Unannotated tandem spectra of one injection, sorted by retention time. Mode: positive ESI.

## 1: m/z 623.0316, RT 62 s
[287.9489, 5];
[289.9418, 5];
[331.9544, 11];
[349.9656, 5];
[351.9623, 9];
[353.9599, 5];
[393.9707, 21];
[413.9766, 14];
[415.9728, 17];
[455.9887, 18];
[457.9805, 7];
[475.9944, 22];
[477.9884, 37];
[478.9892, 5];
[540.0060, 100];
[541.0128, 12];
[558.0167, 38];
[623.0317, 97]

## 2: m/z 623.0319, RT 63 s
[289.9445, 7];
[311.9486, 4];
[331.9542, 12];
[333.9526, 4];
[351.9602, 9];
[353.9572, 6];
[393.9702, 21];
[413.9779, 14];
[415.9731, 13];
[455.9868, 17];
[457.9831, 5];
[475.9926, 21];
[477.9893, 44];
[478.9867, 5];
[540.0065, 100];
[541.0090, 11];
[558.0173, 33];
[623.0319, 93]

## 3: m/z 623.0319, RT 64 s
[289.9429, 7];
[329.9565, 5];
[331.9526, 12];
[333.9482, 5];
[351.9597, 8];
[373.9631, 5];
[393.9710, 22];
[395.9645, 5];
[413.9758, 13];
[415.9745, 14];
[455.9876, 18];
[457.9855, 8];
[475.9942, 25];
[477.9883, 39];
[540.0065, 97];
[541.0106, 13];
[558.0172, 35];
[623.0318, 100]

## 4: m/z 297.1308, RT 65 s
[111.0869, 6];
[120.0836, 11];
[121.0784, 6];
[130.0775, 5];
[136.0734, 6];
[142.0789, 7];
[147.1179, 5];
[162.0923, 8];
[169.0841, 5];
[175.0757, 5];
[182.0844, 5];
[210.0193, 5];
[215.1127, 5];
[243.0509, 5];
[244.0823, 5];
[245.0550, 6];
[295.1153, 9];
[297.1292, 100]

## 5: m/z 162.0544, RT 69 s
[116.0478, 30];
[117.0576, 4];
[120.0458, 14];
[121.0712, 6];
[131.0726, 7];
[134.0515, 7];
[143.0035, 6];
[144.0463, 16];
[145.0489, 8];
[147.0813, 5];
[158.9997, 4];
[162.0533, 100]

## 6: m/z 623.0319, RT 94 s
[289.9424, 8];
[291.9379, 5];
[331.9536, 13];
[351.9609, 9];
[353.9574, 5];
[373.9669, 5];
[393.9709, 23];
[413.9774, 15];
[415.9730, 12];
[455.9880, 18];
[457.9807, 7];
[475.9938, 24];
[477.9893, 39];
[478.9894, 4];
[540.0067, 100];
[541.0090, 12];
[558.0165, 36];
[623.0332, 93]

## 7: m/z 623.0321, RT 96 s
[269.9385, 5];
[289.9425, 6];
[331.9545, 15];
[333.9523, 5];
[351.9609, 11];
[353.9588, 6];
[373.9643, 4];
[393.9706, 21];
[413.9781, 16];
[415.9731, 15];
[455.9900, 19];
[457.9844, 7];
[475.9951, 24];
[477.9903, 39];
[540.0068, 100];
[541.0111, 13];
[558.0173, 32];
[623.0325, 96]

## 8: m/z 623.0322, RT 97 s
[289.9443, 7];
[290.9283, 5];
[331.9552, 11];
[333.9473, 5];
[351.9599, 8];
[353.9576, 5];
[393.9713, 20];
[413.9771, 16];
[415.9724, 13];
[455.9863, 19];
[457.9848, 5];
[475.9950, 24];
[477.9896, 35];
[478.9871, 5];
[540.0071, 98];
[541.0089, 13];
[558.0173, 32];
[623.0322, 100]

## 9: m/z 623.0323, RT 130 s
[289.9444, 9];
[291.9391, 5];
[329.9578, 6];
[331.9542, 13];
[351.9597, 9];
[353.9550, 6];
[373.9654, 5];
[393.9705, 26];
[413.9777, 17];
[415.9740, 15];
[455.9871, 20];
[457.9835, 9];
[475.9940, 24];
[477.9899, 39];
[540.0068, 100];
[541.0091, 14];
[558.0182, 34];
[623.0316, 91]

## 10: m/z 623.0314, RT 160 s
[125.9916, 5];
[289.9427, 7];
[329.9585, 6];
[331.9532, 14];
[351.9596, 7];
[353.9544, 7];
[393.9704, 24];
[395.9649, 5];
[413.9767, 15];
[415.9719, 16];
[455.9877, 22];
[457.9847, 5];
[475.9933, 24];
[477.9896, 39];
[540.0059, 100];
[541.0056, 11];
[558.0157, 33];
[623.0317, 85]

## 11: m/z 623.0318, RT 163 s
[289.9442, 7];
[309.9505, 4];
[331.9524, 12];
[351.9587, 8];
[353.9536, 5];
[373.9660, 4];
[393.9707, 23];
[395.9664, 4];
[413.9756, 15];
[415.9724, 14];
[455.9866, 20];
[457.9832, 8];
[475.9919, 22];
[477.9876, 37];
[540.0051, 100];
[541.0097, 11];
[558.0159, 33];
[623.0329, 78]

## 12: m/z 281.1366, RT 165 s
[105.0692, 16];
[119.0887, 11];
[121.1024, 13];
[123.0840, 12];
[137.1034, 11];
[143.0836, 13];
[145.0966, 11];
[147.0795, 10];
[149.0197, 21];
[149.0956, 10];
[159.1126, 12];
[185.0953, 11];
[201.1249, 10];
[204.0457, 14];
[217.0909, 11];
[247.1225, 10];
[262.1504, 26];
[281.1346, 100]

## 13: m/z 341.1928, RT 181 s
[99.0447, 17];
[133.0999, 15];
[147.0838, 12];
[149.0957, 14];
[161.0964, 25];
[169.1029, 14];
[173.1362, 13];
[175.1126, 15];
[179.1044, 18];
[187.0724, 11];
[209.0509, 12];
[247.1260, 21];
[279.1523, 17];
[324.1893, 13];
[325.2005, 15];
[339.1419, 21];
[339.1771, 90];
[341.1936, 100]

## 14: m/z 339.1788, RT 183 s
[111.0854, 17];
[119.0802, 23];
[134.0999, 20];
[135.0803, 17];
[159.1122, 17];
[161.0973, 22];
[168.0957, 17];
[173.0968, 21];
[179.1010, 22];
[197.0898, 21];
[204.1008, 20];
[207.1105, 19];
[213.1275, 26];
[247.0928, 22];
[320.2154, 17];
[337.1231, 16];
[337.1620, 20];
[339.1754, 100]

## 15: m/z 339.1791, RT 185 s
[108.0938, 10];
[109.0977, 13];
[123.0765, 9];
[136.0580, 9];
[143.0856, 15];
[152.0687, 9];
[157.1046, 13];
[159.0852, 12];
[159.1148, 10];
[191.1048, 13];
[208.1208, 9];
[250.0487, 11];
[259.0992, 9];
[275.1366, 10];
[279.1565, 10];
[337.1229, 19];
[337.1615, 20];
[339.1744, 100]

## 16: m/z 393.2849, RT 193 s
[97.0641, 36];
[107.0853, 87];
[119.0862, 63];
[134.0634, 40];
[139.1082, 40];
[159.1155, 58];
[173.1331, 56];
[183.1073, 37];
[201.1243, 100];
[203.1110, 48];
[203.1763, 37];
[213.1278, 59];
[221.1315, 36];
[229.1172, 47];
[299.0609, 48];
[303.2332, 59];
[377.1596, 66];
[391.1709, 45]

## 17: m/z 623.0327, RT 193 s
[287.9453, 6];
[289.9426, 6];
[290.9288, 5];
[325.1974, 7];
[331.9534, 12];
[351.9605, 9];
[353.9568, 6];
[373.9641, 6];
[393.9703, 25];
[413.9766, 13];
[415.9719, 16];
[455.9862, 18];
[475.9934, 25];
[477.9882, 40];
[540.0073, 100];
[541.0102, 13];
[558.0164, 35];
[623.0317, 91]

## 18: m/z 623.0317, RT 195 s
[287.9479, 5];
[289.9435, 6];
[290.9267, 5];
[331.9535, 13];
[351.9600, 9];
[353.9583, 6];
[393.9705, 24];
[395.9641, 5];
[413.9773, 18];
[415.9737, 17];
[455.9873, 21];
[457.9843, 7];
[475.9940, 23];
[477.9897, 40];
[540.0059, 100];
[541.0083, 14];
[558.0167, 32];
[623.0325, 94]

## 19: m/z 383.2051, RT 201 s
[97.0246, 5];
[105.0689, 5];
[107.0872, 5];
[109.0640, 5];
[121.0637, 5];
[125.0574, 5];
[131.0869, 5];
[139.0721, 5];
[163.0717, 6];
[171.1144, 7];
[183.1145, 5];
[189.1213, 5];
[222.1102, 10];
[243.1398, 7];
[363.1699, 11];
[365.1881, 17];
[381.1898, 82];
[383.2010, 100]

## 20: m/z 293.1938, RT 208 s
[138.1265, 3];
[156.1384, 4];
[193.0764, 4];
[193.1208, 4];
[194.0830, 7];
[207.0888, 6];
[212.0951, 16];
[230.1060, 76];
[231.1084, 8];
[239.1080, 5];
[248.1165, 100];
[249.1190, 9];
[250.1228, 3];
[253.1236, 5];
[257.1177, 25];
[258.1200, 5];
[271.1338, 5];
[275.1276, 6]

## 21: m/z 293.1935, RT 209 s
[138.1275, 5];
[156.1367, 4];
[189.0791, 3];
[193.1220, 6];
[194.0845, 9];
[207.0862, 4];
[212.0945, 16];
[230.1059, 85];
[231.1086, 7];
[239.1050, 5];
[248.1161, 100];
[249.1204, 9];
[250.1210, 3];
[253.1233, 5];
[257.1160, 33];
[258.1201, 4];
[271.1344, 6];
[275.1263, 7]

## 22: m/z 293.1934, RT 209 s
[156.1415, 4];
[193.0756, 5];
[193.1218, 4];
[194.0840, 7];
[202.1265, 3];
[207.0909, 3];
[212.0969, 17];
[230.1062, 90];
[231.1120, 8];
[232.1095, 3];
[248.1165, 100];
[249.1217, 8];
[250.1201, 4];
[253.1202, 5];
[257.1169, 29];
[258.1227, 6];
[271.1355, 4];
[275.1268, 7]

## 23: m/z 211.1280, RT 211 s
[95.0885, 7];
[105.0340, 100];
[106.0353, 10];
[107.0857, 5];
[109.1013, 5];
[114.0959, 5];
[115.0295, 6];
[125.0738, 9];
[135.0792, 12];
[137.0927, 5];
[149.0596, 85];
[149.0955, 10];
[150.0633, 4];
[153.0531, 5];
[157.9988, 6];
[177.1003, 4];
[181.0974, 5];
[196.0900, 6]

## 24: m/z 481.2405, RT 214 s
[123.0810, 31];
[135.0802, 14];
[149.0998, 14];
[153.0920, 18];
[159.1136, 13];
[181.0818, 18];
[186.1348, 15];
[187.1086, 13];
[187.1457, 17];
[189.0974, 14];
[191.1100, 16];
[213.1271, 13];
[241.1217, 14];
[357.1956, 13];
[463.2362, 19];
[479.2329, 34];
[479.2688, 32];
[481.2410, 100]

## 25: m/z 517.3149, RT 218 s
[109.0649, 5];
[111.1158, 5];
[133.0999, 10];
[173.0983, 5];
[173.1310, 11];
[191.1081, 5];
[211.1081, 5];
[221.1369, 6];
[247.1286, 9];
[274.1693, 5];
[302.1993, 12];
[311.1258, 5];
[481.2824, 5];
[483.2985, 5];
[499.2971, 9];
[499.3189, 9];
[500.3147, 8];
[517.3107, 100]

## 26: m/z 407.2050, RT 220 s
[119.0876, 26];
[125.0947, 15];
[131.0872, 14];
[133.0659, 12];
[137.0677, 12];
[149.0966, 15];
[175.1416, 10];
[209.1304, 12];
[224.1274, 20];
[225.1200, 12];
[251.1268, 10];
[259.1001, 15];
[365.2815, 10];
[366.2396, 9];
[387.1373, 12];
[389.1894, 14];
[405.1868, 24];
[407.2007, 100]

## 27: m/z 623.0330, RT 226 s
[289.9460, 8];
[290.9261, 7];
[331.9530, 14];
[349.9651, 5];
[351.9598, 8];
[373.9656, 5];
[393.9707, 25];
[413.9771, 18];
[415.9726, 16];
[455.9861, 17];
[457.9828, 8];
[475.9926, 24];
[477.9895, 40];
[478.9856, 5];
[540.0054, 100];
[541.0089, 11];
[558.0170, 37];
[623.0309, 92]

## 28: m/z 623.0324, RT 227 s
[287.9458, 7];
[289.9421, 7];
[331.9547, 13];
[351.9606, 10];
[353.9560, 5];
[373.9650, 5];
[393.9706, 26];
[395.9654, 5];
[413.9773, 15];
[415.9719, 14];
[455.9878, 21];
[457.9849, 8];
[475.9948, 26];
[477.9893, 41];
[540.0064, 100];
[541.0103, 13];
[558.0187, 36];
[623.0325, 96]

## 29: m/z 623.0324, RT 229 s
[269.9368, 4];
[289.9427, 7];
[290.9244, 4];
[331.9521, 11];
[351.9604, 11];
[393.9699, 20];
[395.9652, 4];
[413.9785, 14];
[415.9722, 13];
[455.9886, 19];
[457.9836, 5];
[475.9929, 22];
[477.9891, 35];
[478.9882, 5];
[540.0054, 100];
[541.0078, 10];
[558.0165, 32];
[623.0316, 80]

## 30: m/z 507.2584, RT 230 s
[97.0648, 11];
[135.1179, 12];
[145.0996, 12];
[147.0788, 13];
[159.0784, 10];
[161.1309, 11];
[165.0950, 9];
[177.0912, 11];
[185.0614, 9];
[185.1300, 10];
[187.1464, 15];
[191.1088, 17];
[215.1439, 10];
[489.2444, 15];
[491.2592, 15];
[505.2358, 24];
[505.2837, 16];
[507.2546, 100]

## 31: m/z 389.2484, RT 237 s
[99.0429, 6];
[107.0865, 7];
[131.0878, 6];
[133.1038, 10];
[135.0827, 6];
[135.1142, 7];
[159.1146, 7];
[165.0198, 6];
[178.1190, 16];
[188.1093, 10];
[189.0889, 7];
[189.1224, 8];
[197.1331, 9];
[205.1304, 15];
[211.1113, 7];
[269.1562, 6];
[325.2186, 6];
[389.2498, 100]

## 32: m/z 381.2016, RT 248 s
[110.0574, 4];
[119.0894, 1];
[121.0669, 1];
[133.0988, 2];
[136.0403, 1];
[153.0394, 1];
[154.0483, 2];
[166.0498, 24];
[169.1064, 2];
[178.1265, 3];
[180.0659, 3];
[204.0999, 8];
[222.1122, 100];
[223.1140, 13];
[224.1157, 1];
[237.1496, 2];
[241.1607, 1];
[379.2117, 2]

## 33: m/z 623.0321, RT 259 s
[269.9353, 5];
[289.9444, 7];
[290.9299, 5];
[329.9595, 5];
[331.9535, 11];
[351.9600, 12];
[393.9714, 23];
[413.9778, 16];
[415.9740, 15];
[455.9883, 20];
[457.9828, 6];
[475.9933, 22];
[477.9911, 36];
[478.9849, 5];
[540.0066, 100];
[541.0109, 14];
[558.0161, 31];
[623.0355, 84]

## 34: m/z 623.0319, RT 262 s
[287.9460, 6];
[289.9432, 6];
[329.9577, 5];
[331.9557, 12];
[351.9602, 9];
[393.9688, 25];
[395.9668, 6];
[413.9777, 16];
[415.9714, 16];
[455.9883, 18];
[457.9833, 7];
[475.9934, 27];
[477.9889, 42];
[478.9856, 5];
[540.0051, 100];
[541.0118, 11];
[558.0165, 34];
[623.0312, 90]

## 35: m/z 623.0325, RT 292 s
[289.9425, 8];
[331.9539, 13];
[351.9598, 8];
[353.9569, 5];
[373.9643, 5];
[391.9731, 5];
[393.9702, 22];
[395.9648, 5];
[413.9768, 15];
[415.9722, 16];
[455.9884, 20];
[457.9865, 7];
[475.9930, 21];
[477.9895, 38];
[540.0065, 100];
[541.0085, 11];
[558.0187, 39];
[623.0322, 93]

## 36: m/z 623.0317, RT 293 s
[289.9431, 8];
[331.9525, 12];
[333.9484, 4];
[351.9605, 9];
[353.9545, 5];
[393.9703, 18];
[395.9653, 4];
[413.9765, 14];
[415.9706, 11];
[455.9886, 19];
[457.9824, 7];
[475.9927, 19];
[477.9902, 36];
[478.9853, 6];
[540.0052, 100];
[541.0087, 11];
[558.0156, 30];
[623.0314, 90]

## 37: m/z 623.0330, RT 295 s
[287.9483, 4];
[289.9437, 5];
[290.9282, 4];
[331.9532, 10];
[351.9608, 8];
[353.9546, 5];
[393.9713, 21];
[413.9769, 13];
[415.9737, 15];
[455.9881, 18];
[457.9820, 6];
[475.9939, 24];
[477.9894, 38];
[478.9870, 5];
[540.0057, 100];
[541.0106, 11];
[558.0160, 35];
[623.0317, 91]

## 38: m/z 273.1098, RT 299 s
[97.9858, 46];
[106.0840, 88];
[108.0886, 100];
[109.0958, 50];
[110.1042, 58];
[121.1025, 62];
[130.0624, 51];
[130.0780, 61];
[166.0097, 53];
[181.1239, 51];
[193.0442, 47];
[195.0561, 57];
[195.1424, 47];
[199.1480, 71];
[201.1173, 46];
[207.1183, 48];
[231.2404, 50];
[232.1457, 50]

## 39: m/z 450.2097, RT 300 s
[105.0711, 24];
[119.0839, 4];
[133.1028, 5];
[159.1003, 6];
[161.1319, 5];
[162.1379, 4];
[171.1154, 4];
[188.1427, 92];
[189.1452, 16];
[206.1544, 11];
[210.1264, 6];
[270.1446, 18];
[271.1521, 4];
[330.1678, 37];
[331.1696, 7];
[390.1878, 97];
[391.1891, 17];
[450.2105, 100]

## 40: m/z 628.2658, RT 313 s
[129.0709, 11];
[143.0829, 14];
[145.0988, 6];
[185.1312, 100];
[186.1331, 15];
[217.1215, 7];
[245.1540, 25];
[246.1533, 9];
[327.1549, 6];
[387.1716, 9];
[447.1933, 18];
[448.2090, 7];
[507.2224, 47];
[567.2418, 75];
[568.2451, 24];
[569.2509, 12];
[625.0296, 8];
[628.2640, 21]

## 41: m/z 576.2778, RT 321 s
[131.0844, 11];
[133.0997, 5];
[139.0729, 9];
[176.1430, 8];
[214.1552, 15];
[230.1871, 7];
[254.1859, 6];
[272.1990, 19];
[273.2011, 6];
[314.2188, 5];
[336.1897, 24];
[396.2131, 47];
[397.2130, 13];
[456.2317, 80];
[457.2361, 17];
[516.2531, 100];
[517.2638, 27];
[576.2720, 54]

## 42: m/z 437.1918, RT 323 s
[107.0852, 5];
[109.1029, 11];
[119.0853, 5];
[120.0874, 5];
[130.0697, 5];
[134.0560, 4];
[159.1139, 6];
[162.0524, 7];
[178.0523, 5];
[192.1025, 6];
[193.1989, 7];
[199.1494, 7];
[233.1623, 5];
[253.1898, 5];
[258.1515, 6];
[303.1199, 7];
[376.2111, 8];
[437.1897, 100]

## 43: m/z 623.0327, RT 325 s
[157.1005, 4];
[240.1737, 19];
[241.1788, 4];
[393.9673, 4];
[415.9719, 4];
[442.2167, 6];
[455.9886, 5];
[475.9934, 6];
[477.9890, 14];
[502.2393, 13];
[540.0060, 46];
[541.0081, 4];
[558.0186, 13];
[562.2624, 43];
[563.2659, 12];
[623.0321, 100]

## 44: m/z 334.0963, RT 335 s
[105.0333, 20];
[106.0376, 1];
[149.0595, 100];
[150.0628, 15];
[151.0655, 1];
[215.0218, 6];
[285.0651, 2]

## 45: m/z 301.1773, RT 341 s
[107.0892, 10];
[135.1268, 9];
[159.1199, 9];
[197.1309, 8];
[211.1493, 8];
[217.0900, 9];
[243.0864, 13];
[254.1997, 10];
[261.0924, 12];
[279.0918, 17];
[281.1373, 9];
[282.2831, 14];
[283.2849, 8];
[297.1027, 81];
[298.0985, 17];
[299.0598, 10];
[299.2217, 12];
[301.1738, 100]

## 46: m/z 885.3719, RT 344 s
[133.1002, 7];
[183.1030, 3];
[229.1216, 4];
[239.1317, 7];
[295.1714, 3];
[323.1976, 9];
[383.2196, 16];
[384.2224, 5];
[393.2086, 4];
[525.2560, 4];
[586.2592, 4];
[705.3034, 10];
[765.3355, 18];
[766.3403, 7];
[825.3578, 31];
[826.3467, 13];
[827.3431, 5];
[885.3672, 100]

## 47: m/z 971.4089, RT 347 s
[159.1139, 3];
[171.1220, 5];
[207.1185, 4];
[332.3080, 3];
[349.2163, 8];
[409.2354, 9];
[410.2386, 3];
[469.2531, 8];
[470.2534, 3];
[671.3047, 4];
[731.3352, 5];
[791.3381, 6];
[851.3753, 15];
[853.3753, 4];
[911.3851, 30];
[912.3989, 11];
[913.3772, 7];
[971.4084, 100]

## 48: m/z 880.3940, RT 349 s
[143.0884, 2];
[318.2234, 11];
[319.2207, 2];
[378.2441, 7];
[379.2482, 4];
[438.2683, 3];
[439.2693, 2];
[580.2885, 2];
[640.3083, 3];
[700.3360, 4];
[701.3438, 2];
[760.3563, 7];
[761.3556, 9];
[762.3531, 3];
[820.3739, 35];
[821.3771, 16];
[822.3799, 3];
[880.3926, 100]

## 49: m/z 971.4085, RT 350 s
[155.0888, 6];
[209.1298, 3];
[261.1625, 4];
[349.2177, 3];
[367.2295, 4];
[409.2351, 8];
[410.2387, 7];
[469.2462, 5];
[671.2999, 3];
[791.3552, 3];
[792.3478, 3];
[851.3591, 13];
[852.3661, 4];
[853.3661, 3];
[911.3824, 31];
[912.3796, 7];
[913.3884, 6];
[971.4103, 100]

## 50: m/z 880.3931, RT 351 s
[131.0870, 2];
[137.0961, 1];
[209.1300, 1];
[264.1799, 1];
[318.2203, 10];
[319.2257, 2];
[378.2439, 8];
[379.2445, 3];
[580.2858, 4];
[640.3104, 3];
[700.3271, 5];
[701.3298, 2];
[760.3525, 11];
[761.3570, 6];
[820.3683, 27];
[821.3740, 12];
[822.3846, 4];
[880.3926, 100]

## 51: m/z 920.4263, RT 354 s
[109.0656, 4];
[129.0719, 6];
[143.0880, 4];
[175.0757, 3];
[204.1286, 4];
[216.1456, 3];
[222.1445, 4];
[231.0308, 4];
[249.1789, 4];
[318.2218, 8];
[680.3421, 4];
[740.3776, 8];
[800.3785, 18];
[801.3901, 11];
[860.4033, 28];
[861.4167, 22];
[862.4218, 5];
[920.4261, 100]

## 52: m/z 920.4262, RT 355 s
[107.0840, 7];
[130.0734, 6];
[155.0893, 5];
[271.2209, 5];
[274.1773, 5];
[291.1610, 5];
[313.2668, 7];
[339.1702, 5];
[431.2460, 8];
[458.2116, 5];
[486.3156, 5];
[528.2667, 5];
[800.3835, 18];
[801.3901, 11];
[802.3922, 6];
[860.4051, 40];
[861.4089, 19];
[920.4203, 100]

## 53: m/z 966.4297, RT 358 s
[131.0872, 3];
[221.1247, 3];
[277.1709, 2];
[344.2355, 8];
[345.2367, 4];
[404.2556, 5];
[464.2726, 3];
[465.2769, 5];
[666.3336, 3];
[667.3163, 3];
[786.3615, 5];
[787.3793, 2];
[846.3855, 13];
[847.4003, 4];
[906.4069, 27];
[907.4186, 12];
[908.3979, 4];
[966.4271, 100]

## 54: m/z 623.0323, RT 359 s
[269.9365, 4];
[289.9421, 7];
[291.9385, 4];
[331.9532, 11];
[351.9610, 12];
[353.9567, 4];
[393.9699, 18];
[413.9776, 12];
[415.9742, 15];
[455.9862, 21];
[457.9846, 7];
[475.9940, 22];
[477.9887, 40];
[478.9853, 5];
[540.0066, 100];
[541.0112, 9];
[558.0184, 32];
[623.0336, 89]

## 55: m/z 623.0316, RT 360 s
[287.9474, 5];
[289.9428, 5];
[291.9426, 5];
[331.9539, 11];
[351.9611, 10];
[353.9544, 5];
[393.9714, 24];
[413.9765, 16];
[415.9757, 16];
[455.9882, 22];
[457.9862, 7];
[475.9931, 23];
[477.9893, 41];
[478.9915, 6];
[540.0071, 100];
[541.0103, 10];
[558.0192, 38];
[623.0320, 80]

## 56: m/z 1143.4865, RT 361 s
[141.0726, 3];
[201.1668, 3];
[223.1535, 3];
[247.1569, 3];
[251.1718, 3];
[285.2014, 3];
[339.2896, 4];
[347.3341, 3];
[522.2757, 3];
[581.3373, 3];
[582.3148, 5];
[615.3242, 3];
[671.3096, 3];
[940.7703, 3];
[1083.4625, 16];
[1084.4602, 9];
[1085.4928, 5];
[1143.4836, 100]

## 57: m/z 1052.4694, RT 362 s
[184.0727, 3];
[185.0781, 2];
[370.2567, 3];
[371.2549, 2];
[430.2745, 3];
[431.2769, 2];
[490.2910, 4];
[491.2936, 2];
[550.3168, 3];
[551.3242, 2];
[752.3718, 2];
[932.4297, 8];
[933.4174, 5];
[992.4496, 9];
[993.4437, 9];
[994.4555, 3];
[997.4229, 2];
[1052.4662, 100]

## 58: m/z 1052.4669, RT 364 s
[143.0841, 3];
[145.0971, 2];
[207.2263, 2];
[254.1099, 2];
[370.2549, 3];
[371.2563, 3];
[430.2811, 2];
[490.2993, 4];
[550.3211, 4];
[752.3660, 3];
[932.4321, 9];
[933.4358, 3];
[934.4481, 3];
[992.4521, 21];
[993.4624, 8];
[994.4641, 4];
[995.4606, 3];
[1052.4639, 100]

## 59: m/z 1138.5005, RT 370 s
[105.0692, 4];
[121.0280, 5];
[178.1292, 4];
[181.0974, 4];
[189.1682, 4];
[231.0766, 4];
[283.1986, 4];
[317.2086, 4];
[404.1830, 4];
[456.1378, 4];
[467.1974, 6];
[549.3264, 4];
[576.3420, 6];
[622.0469, 5];
[751.2744, 4];
[1078.4847, 12];
[1079.4901, 13];
[1138.5049, 100]

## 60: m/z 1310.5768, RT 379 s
[196.1155, 5];
[253.1663, 5];
[291.1223, 4];
[509.3254, 8];
[519.2769, 6];
[611.2040, 5];
[638.2549, 4];
[654.3893, 5];
[668.3188, 5];
[682.4084, 4];
[728.4376, 4];
[825.0824, 5];
[890.4714, 4];
[902.4706, 5];
[1251.5837, 6];
[1252.6593, 4];
[1261.4003, 5];
[1310.5684, 100]

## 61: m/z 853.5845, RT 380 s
[101.0684, 3];
[123.0436, 5];
[129.1003, 3];
[131.0856, 3];
[135.1147, 4];
[173.0624, 3];
[177.0524, 3];
[184.0760, 3];
[197.1319, 3];
[201.0558, 3];
[318.2102, 4];
[319.1512, 3];
[395.2826, 3];
[509.2725, 3];
[509.3181, 3];
[721.4526, 3];
[851.4589, 3];
[853.5873, 100]

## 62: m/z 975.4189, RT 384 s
[117.0686, 3];
[145.0978, 4];
[253.1565, 3];
[353.2215, 5];
[413.2483, 6];
[414.2523, 5];
[473.2567, 4];
[534.2941, 3];
[594.2661, 3];
[676.3214, 4];
[795.3503, 7];
[855.3770, 20];
[856.3827, 6];
[857.3877, 4];
[915.3982, 23];
[916.4108, 11];
[917.4196, 5];
[975.4174, 100]

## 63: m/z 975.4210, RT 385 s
[118.0710, 8];
[157.0938, 6];
[249.1795, 8];
[353.2247, 10];
[380.2444, 6];
[413.2451, 15];
[473.2725, 9];
[478.2828, 13];
[620.3431, 10];
[621.3894, 8];
[795.3668, 8];
[855.3803, 11];
[856.3844, 7];
[857.3734, 7];
[915.3348, 6];
[915.4037, 33];
[916.3900, 17];
[975.4208, 100]

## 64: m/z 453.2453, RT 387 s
[95.0869, 4];
[107.0861, 2];
[139.0777, 9];
[153.0944, 5];
[157.0856, 100];
[158.0853, 7];
[181.0940, 3];
[199.0961, 55];
[200.0969, 6];
[208.1372, 2];
[223.1469, 3];
[238.1427, 8];
[260.1305, 2];
[266.1400, 3];
[281.1028, 3];
[281.1454, 2];
[393.2172, 2];
[453.2458, 18]

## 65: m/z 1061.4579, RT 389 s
[111.1136, 4];
[233.1205, 7];
[363.2975, 4];
[385.2472, 4];
[439.2686, 4];
[440.2691, 5];
[453.4047, 5];
[541.2545, 4];
[560.2956, 4];
[561.3155, 5];
[681.4577, 4];
[691.4127, 4];
[881.4113, 5];
[941.4142, 7];
[942.4168, 5];
[1001.4470, 19];
[1002.4390, 11];
[1061.4532, 100]

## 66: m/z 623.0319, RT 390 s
[289.9419, 6];
[331.9542, 14];
[351.9597, 10];
[353.9574, 6];
[393.9686, 24];
[395.9657, 7];
[413.9772, 13];
[415.9693, 17];
[455.9850, 18];
[457.9817, 8];
[475.9908, 21];
[477.9876, 41];
[478.9904, 6];
[540.0051, 100];
[541.0072, 11];
[558.0160, 35];
[559.0178, 6];
[623.0314, 80]

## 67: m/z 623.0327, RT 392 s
[269.9374, 5];
[289.9437, 7];
[291.9395, 6];
[329.9582, 5];
[331.9540, 12];
[351.9594, 8];
[353.9543, 5];
[393.9715, 20];
[395.9712, 5];
[413.9782, 13];
[415.9722, 13];
[455.9885, 20];
[475.9933, 21];
[477.9896, 36];
[540.0079, 100];
[541.0084, 10];
[558.0162, 37];
[623.0323, 85]

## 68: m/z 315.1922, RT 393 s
[95.0857, 6];
[109.1015, 7];
[130.0731, 5];
[131.0867, 10];
[149.0558, 12];
[154.0528, 5];
[162.1067, 7];
[169.1060, 7];
[173.1337, 6];
[178.0487, 5];
[189.1605, 6];
[197.1280, 6];
[201.0874, 7];
[203.0817, 6];
[211.1434, 5];
[219.1754, 10];
[313.2208, 5];
[315.1903, 100]

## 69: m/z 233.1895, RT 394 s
[119.0837, 2];
[133.0650, 3];
[133.1028, 5];
[142.0788, 2];
[147.1160, 2];
[159.1172, 2];
[161.0962, 9];
[161.1310, 2];
[175.1125, 3];
[177.1268, 2];
[187.1117, 4];
[189.1263, 2];
[201.1266, 9];
[202.1308, 4];
[203.1415, 4];
[217.1573, 92];
[218.1611, 20];
[233.1873, 100]

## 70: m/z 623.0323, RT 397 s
[191.1049, 17];
[251.1275, 8];
[289.9430, 7];
[329.9586, 5];
[331.9546, 11];
[351.9617, 10];
[353.9531, 6];
[393.9692, 24];
[413.9766, 15];
[415.9698, 11];
[455.9865, 20];
[457.9835, 6];
[475.9925, 24];
[477.9878, 41];
[540.0049, 100];
[541.0071, 13];
[558.0134, 34];
[623.0306, 96]

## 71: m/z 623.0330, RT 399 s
[191.1073, 18];
[251.1288, 8];
[287.9492, 7];
[289.9438, 7];
[331.9539, 12];
[351.9587, 10];
[393.9719, 25];
[395.9680, 7];
[413.9753, 18];
[415.9723, 12];
[455.9882, 18];
[457.9838, 6];
[475.9936, 23];
[477.9893, 45];
[540.0059, 100];
[541.0107, 10];
[558.0164, 32];
[623.0327, 86]

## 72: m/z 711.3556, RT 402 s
[155.0723, 7];
[171.1150, 15];
[173.0979, 5];
[173.1288, 9];
[179.1111, 5];
[189.0894, 8];
[199.1144, 6];
[217.1224, 100];
[218.1254, 10];
[235.1345, 15];
[277.1423, 11];
[295.1519, 21];
[355.1770, 13];
[397.1874, 6];
[457.2032, 7];
[539.2126, 6];
[651.3361, 14];
[711.3534, 35]

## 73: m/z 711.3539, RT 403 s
[143.0858, 8];
[145.1025, 6];
[155.0679, 10];
[171.1163, 10];
[173.0935, 6];
[173.1308, 12];
[179.1063, 8];
[199.1101, 8];
[217.1212, 100];
[218.1261, 9];
[235.1317, 14];
[259.1326, 7];
[277.1428, 15];
[295.1505, 12];
[355.1759, 6];
[539.2122, 13];
[651.3314, 15];
[711.3575, 38]

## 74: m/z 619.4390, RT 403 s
[287.9475, 4];
[289.9423, 6];
[331.9558, 11];
[333.9481, 5];
[351.9572, 7];
[353.9566, 5];
[393.9716, 21];
[411.9807, 4];
[413.9780, 10];
[415.9735, 16];
[455.9887, 20];
[457.9818, 5];
[475.9928, 22];
[477.9899, 37];
[540.0068, 100];
[541.0114, 8];
[558.0204, 27];
[619.4406, 96]

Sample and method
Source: Atta texana
Instrument: maXis
This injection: material: fungus garden; setting: fungus garden layer D; method: C18 reversed phase LC, maXis Q-TOF, ESI positive; extract: dichloromethane-methanol (2:1)
Dataset: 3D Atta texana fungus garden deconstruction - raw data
